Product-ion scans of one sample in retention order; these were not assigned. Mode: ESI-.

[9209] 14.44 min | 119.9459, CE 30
top [over 50%]: [61.9871]
low [up to 5%]: [65.6930 73.8664]

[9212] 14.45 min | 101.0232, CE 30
top [over 50%]: [52.9316 59.0123 73.0282 74.9575 101.0238]

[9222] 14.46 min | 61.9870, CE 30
top [over 50%]: [61.9870]

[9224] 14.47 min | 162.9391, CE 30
top [over 50%]: [61.9870]
low [up to 5%]: [116.9195]

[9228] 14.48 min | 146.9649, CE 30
top [over 50%]: [61.9870]

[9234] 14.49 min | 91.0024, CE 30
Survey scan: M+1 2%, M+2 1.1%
top [over 50%]: [64.3330 64.8632 83.9027 85.2838]

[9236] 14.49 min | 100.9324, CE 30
top [over 50%]: [100.9324]
low [up to 5%]: [59.0126 73.0282 96.9633]

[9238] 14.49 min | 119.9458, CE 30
top [over 50%]: [61.9870]
low [up to 5%]: [51.5907 64.3860]

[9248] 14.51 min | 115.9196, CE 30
top [over 50%]: [115.9197]
high [20 to 50%]: [53.0160 55.9099 93.8885]

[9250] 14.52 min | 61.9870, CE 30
top [over 50%]: [61.9870]

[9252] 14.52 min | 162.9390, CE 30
top [over 50%]: [61.9870]
low [up to 5%]: [116.9195]

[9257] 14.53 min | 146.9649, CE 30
top [over 50%]: [61.9870]

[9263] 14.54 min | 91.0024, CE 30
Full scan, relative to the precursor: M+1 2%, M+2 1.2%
top [over 50%]: [51.4671 62.1722 65.2968 70.4656 72.1824]

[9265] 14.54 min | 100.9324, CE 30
top [over 50%]: [100.9324]
low [up to 5%]: [73.0283]

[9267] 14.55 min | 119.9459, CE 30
top [over 50%]: [61.9870]
low [up to 5%]: [50.0724 59.0739 101.9595]

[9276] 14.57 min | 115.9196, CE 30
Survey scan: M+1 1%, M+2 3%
top [over 50%]: [115.9198]
high [20 to 50%]: [65.9883]
mid [5 to 20%]: [57.9684]

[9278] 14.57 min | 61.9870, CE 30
top [over 50%]: [61.9870]

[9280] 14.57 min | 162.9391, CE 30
top [over 50%]: [61.9870]
low [up to 5%]: [116.9196]

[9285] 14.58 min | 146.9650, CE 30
top [over 50%]: [61.9870]

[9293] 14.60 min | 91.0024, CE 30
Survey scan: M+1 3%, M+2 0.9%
top [over 50%]: [54.3957 65.1927 77.5649]

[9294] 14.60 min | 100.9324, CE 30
top [over 50%]: [100.9324]
low [up to 5%]: [59.0126 73.0280]

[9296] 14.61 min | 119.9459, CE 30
top [over 50%]: [61.9871]
low [up to 5%]: [50.8312 55.3749 56.5250 91.2433 119.9458]

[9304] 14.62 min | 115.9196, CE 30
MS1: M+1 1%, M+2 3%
top [over 50%]: [115.9197 116.0245]

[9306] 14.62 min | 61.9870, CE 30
top [over 50%]: [61.9870]

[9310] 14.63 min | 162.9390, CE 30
top [over 50%]: [61.9870]
low [up to 5%]: [116.9200]

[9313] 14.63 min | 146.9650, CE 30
top [over 50%]: [61.9870]

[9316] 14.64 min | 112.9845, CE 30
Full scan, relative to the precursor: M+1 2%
top [over 50%]: [51.5128 51.5706 57.5921 75.8897 76.4019 110.5985]

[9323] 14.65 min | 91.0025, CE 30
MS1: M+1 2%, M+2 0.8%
top [over 50%]: [67.0609 78.7377 81.7134]

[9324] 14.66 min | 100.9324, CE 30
top [over 50%]: [100.9324]
low [up to 5%]: [59.0126 73.0281]

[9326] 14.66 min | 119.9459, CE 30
top [over 50%]: [61.9870]
low [up to 5%]: [53.5868 53.9030 61.1667 72.5075 105.1631]

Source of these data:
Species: Arabidopsis thaliana
Instrument: Thermo Q Exactive HF hybrid Orbitrap
Material: plant tissue
Method: HILIC amide, negative mode
Project: Arabidopsis Nit1 knockout metabolomics
